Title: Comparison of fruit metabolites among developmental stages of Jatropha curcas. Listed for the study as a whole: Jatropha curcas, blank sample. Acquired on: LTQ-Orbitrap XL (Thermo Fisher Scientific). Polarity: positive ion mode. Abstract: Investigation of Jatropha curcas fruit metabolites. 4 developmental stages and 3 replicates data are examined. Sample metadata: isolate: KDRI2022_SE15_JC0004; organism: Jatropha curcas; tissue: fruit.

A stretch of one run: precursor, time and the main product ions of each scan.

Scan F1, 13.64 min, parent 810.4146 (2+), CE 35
736.624 (100);
679.851 (29);
680.563 (25);
737.581 (18);
1164.460 (16);
788.073 (16);
722.711 (13);
666.103 (12);
1165.462 (11);
802.077 (8);
1221.496 (8);
793.497 (8);
1065.341 (8);
789.051 (5);
801.466 (5);
1222.552 (5);
728.130 (5);
1066.453 (5);
681.542 (4);
1166.532 (4);
994.399 (4);
723.670 (2)

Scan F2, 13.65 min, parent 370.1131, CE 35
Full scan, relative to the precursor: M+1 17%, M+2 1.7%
207.998 (100);
190.022 (4);
327.259 (2)

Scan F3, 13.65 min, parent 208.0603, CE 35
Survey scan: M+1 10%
189.950 (100);
162.087 (24);
190.972 (14);
192.977 (6);
163.084 (4);
167.029 (3)

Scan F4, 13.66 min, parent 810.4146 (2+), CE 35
737.060 (100);
680.522 (62);
736.330 (52);
802.486 (47);
801.789 (36);
679.765 (24);
788.393 (21);
1165.435 (21);
1164.447 (21);
723.116 (17);
666.587 (13);
665.911 (11);
1222.520 (10);
1066.444 (9);
1065.427 (8);
1221.474 (7);
1166.485 (7);
722.341 (6);
994.347 (5);
794.054 (5);
793.266 (5);
995.389 (5)

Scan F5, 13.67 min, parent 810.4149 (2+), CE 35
736.555 (100);
680.491 (32);
679.760 (26);
737.492 (20);
1164.451 (20);
801.751 (12);
788.687 (11);
787.780 (10);
1165.454 (9);
722.405 (9);
1065.410 (9);
723.074 (8);
666.611 (7);
1221.549 (7);
665.818 (6);
1222.528 (5);
794.118 (5);
1066.476 (5);
728.089 (4);
994.385 (4);
793.118 (4);
1166.453 (4)

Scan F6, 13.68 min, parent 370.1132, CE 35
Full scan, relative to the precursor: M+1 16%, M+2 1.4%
208.046 (100);
190.076 (5);
327.268 (3);
162.110 (2)

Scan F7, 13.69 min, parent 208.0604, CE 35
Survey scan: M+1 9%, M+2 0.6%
189.948 (100);
162.108 (21);
191.065 (13);
192.967 (6);
163.070 (4);
166.972 (3);
161.186 (3)

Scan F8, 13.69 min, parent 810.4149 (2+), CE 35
737.054 (100);
736.325 (54);
680.379 (44);
802.467 (44);
801.810 (40);
679.777 (28);
1164.438 (22);
1165.438 (19);
722.690 (17);
681.078 (15);
788.189 (15);
666.551 (14);
1222.621 (12);
1066.466 (11);
1065.396 (10);
665.808 (9);
1221.437 (8);
1166.456 (7);
788.997 (7);
793.906 (6);
994.445 (5);
723.540 (5)

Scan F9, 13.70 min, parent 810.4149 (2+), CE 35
736.581 (100);
680.048 (45);
1164.440 (20);
737.515 (20);
788.008 (15);
801.802 (14);
666.098 (13);
722.488 (11);
1165.459 (11);
680.982 (10);
1065.421 (8);
1221.464 (7);
793.149 (6);
1222.464 (6);
723.184 (5);
794.014 (5);
1066.451 (5);
1166.442 (4);
994.375 (4);
727.960 (3);
789.006 (3);
802.505 (3)

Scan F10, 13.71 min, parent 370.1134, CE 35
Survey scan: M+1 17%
208.051 (100);
327.201 (5);
190.035 (4);
162.043 (2)

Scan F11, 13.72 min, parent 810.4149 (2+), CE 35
736.284 (100);
736.916 (96);
680.587 (65);
802.072 (56);
679.777 (55);
1164.456 (37);
737.622 (36);
788.070 (31);
666.108 (22);
1165.493 (21);
722.424 (18);
1221.441 (15);
1065.375 (15);
723.339 (11);
1066.461 (11);
1222.495 (9);
994.380 (9);
801.347 (8);
793.113 (8);
1166.473 (8);
727.899 (7);
789.117 (6)

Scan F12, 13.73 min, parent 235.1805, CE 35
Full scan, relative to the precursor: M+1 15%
86.091 (100);
87.060 (53);
166.149 (8);
192.147 (2)

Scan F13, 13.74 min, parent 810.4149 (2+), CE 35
736.592 (100);
679.983 (51);
1164.407 (21);
737.607 (17);
788.076 (15);
1165.476 (14);
801.726 (14);
666.036 (13);
722.637 (13);
680.962 (11);
1065.362 (10);
1221.486 (9);
793.312 (8);
1066.445 (6);
1222.485 (5);
667.059 (5);
1166.444 (5);
994.416 (4);
728.262 (4);
788.993 (4);
723.717 (3);
308.211 (3)

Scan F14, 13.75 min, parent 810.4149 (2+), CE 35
736.297 (100);
680.081 (95);
736.923 (82);
802.091 (54);
1164.459 (36);
737.550 (30);
1165.531 (23);
788.380 (19);
666.647 (16);
1221.432 (15);
723.088 (14);
722.359 (14);
680.895 (14);
1065.393 (14);
787.772 (12);
665.778 (11);
1222.503 (10);
793.133 (10);
801.313 (8);
1166.471 (8);
994.372 (8);
727.621 (7)

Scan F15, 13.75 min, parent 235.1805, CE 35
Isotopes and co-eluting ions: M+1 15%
86.056 (100);
87.012 (6)

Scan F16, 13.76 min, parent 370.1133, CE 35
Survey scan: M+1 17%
208.089 (100);
190.120 (8);
352.165 (7);
161.937 (7);
328.209 (7);
324.080 (4);
346.295 (3);
323.368 (3);
325.051 (2);
342.120 (2)

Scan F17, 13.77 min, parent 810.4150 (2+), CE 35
736.550 (100);
680.061 (49);
737.563 (20);
1164.421 (18);
788.016 (17);
801.865 (13);
722.673 (12);
1165.404 (10);
665.863 (9);
681.031 (9);
1221.479 (9);
666.501 (7);
1065.422 (7);
793.208 (7);
1222.492 (6);
788.978 (5);
1066.463 (5);
994.493 (4);
1166.402 (4);
794.149 (3);
308.245 (3);
995.521 (2)

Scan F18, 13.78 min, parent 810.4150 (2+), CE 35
736.348 (100);
737.097 (91);
801.933 (47);
679.765 (43);
680.480 (42);
1164.481 (32);
788.104 (22);
1165.497 (19);
666.070 (19);
722.305 (13);
723.072 (11);
1065.392 (10);
1221.432 (10);
793.768 (10);
1066.446 (8);
1222.479 (8);
789.100 (7);
681.371 (6);
1166.386 (6);
994.365 (5);
667.058 (5);
308.328 (4)

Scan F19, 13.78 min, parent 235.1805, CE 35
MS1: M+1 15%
86.049 (100);
87.039 (6)

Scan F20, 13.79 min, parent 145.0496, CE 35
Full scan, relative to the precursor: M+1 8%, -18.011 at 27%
126.960 (100);
99.021 (32);
75.048 (7);
104.000 (6);
85.071 (3);
117.066 (3)

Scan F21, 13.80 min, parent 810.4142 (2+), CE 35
737.009 (100);
736.286 (89);
679.969 (78);
1164.449 (30);
801.833 (22);
788.065 (22);
681.008 (22);
666.042 (21);
1165.468 (21);
1065.415 (14);
793.488 (13);
723.074 (13);
1221.449 (12);
722.404 (10);
1222.569 (9);
1166.503 (9);
994.468 (8);
738.013 (7);
1066.490 (6);
727.743 (5);
802.518 (5);
667.075 (4)

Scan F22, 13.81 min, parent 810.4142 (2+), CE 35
736.406 (100);
737.065 (91);
680.093 (81);
801.915 (43);
1164.434 (31);
722.662 (22);
666.113 (20);
1165.485 (18);
681.015 (17);
787.871 (16);
788.575 (15);
1065.383 (12);
1221.420 (11);
1222.578 (10);
738.081 (9);
1066.463 (8);
793.563 (8);
1166.466 (7);
994.352 (7);
723.586 (5);
727.753 (4);
456.169 (4)

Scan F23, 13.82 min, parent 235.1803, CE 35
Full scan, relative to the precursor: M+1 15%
86.050 (100);
87.103 (5)

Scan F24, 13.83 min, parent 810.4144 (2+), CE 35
736.582 (100);
680.009 (45);
1164.462 (19);
737.572 (16);
666.043 (13);
681.043 (12);
801.697 (12);
1165.500 (10);
723.019 (10);
787.803 (7);
1221.511 (7);
1065.397 (7);
788.426 (6);
1222.489 (6);
722.375 (5);
1066.393 (5);
793.206 (5);
727.670 (4);
994.326 (4);
1166.501 (4);
667.007 (3);
794.055 (3)

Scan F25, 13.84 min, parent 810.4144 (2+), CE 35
736.282 (100);
736.919 (86);
680.469 (52);
802.164 (51);
679.812 (51);
1164.415 (32);
737.563 (31);
722.592 (26);
788.611 (21);
1165.452 (20);
801.543 (17);
666.535 (14);
1065.339 (13);
1221.488 (12);
787.804 (12);
665.789 (10);
1222.547 (10);
793.529 (9);
1166.437 (9);
681.532 (8);
994.379 (8);
1066.521 (6)

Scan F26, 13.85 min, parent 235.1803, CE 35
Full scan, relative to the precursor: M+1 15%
86.040 (100)

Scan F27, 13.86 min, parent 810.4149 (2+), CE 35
736.538 (100);
679.809 (33);
680.614 (32);
737.450 (26);
1164.427 (20);
788.132 (19);
801.798 (17);
666.019 (15);
722.615 (12);
1165.455 (12);
1065.477 (10);
1221.442 (9);
793.757 (6);
792.896 (6);
1066.383 (5);
1222.532 (5);
1166.565 (4);
727.674 (4);
723.652 (4);
994.331 (3);
308.274 (3);
666.974 (3)

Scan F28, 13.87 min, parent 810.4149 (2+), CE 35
736.548 (100);
680.504 (32);
802.063 (27);
679.801 (25);
737.581 (23);
1164.404 (20);
788.505 (10);
1165.486 (10);
723.119 (9);
666.588 (9);
722.339 (9);
1221.547 (8);
787.834 (8);
665.884 (7);
1065.400 (7);
1222.601 (5);
727.981 (5);
793.789 (5);
801.356 (5);
681.456 (4);
792.885 (4);
1166.606 (4)

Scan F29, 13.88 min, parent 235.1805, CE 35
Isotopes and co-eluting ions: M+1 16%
86.047 (100);
87.099 (6)

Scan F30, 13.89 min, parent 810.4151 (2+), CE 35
737.094 (100);
736.271 (88);
680.575 (50);
679.795 (48);
1164.469 (30);
722.631 (21);
802.029 (19);
1165.434 (18);
788.524 (16);
787.773 (15);
793.419 (12);
1221.475 (12);
666.584 (11);
1065.377 (11);
665.824 (10);
1222.548 (8);
1066.526 (7);
1166.411 (6);
994.401 (6);
727.808 (5);
723.496 (5);
801.363 (5)
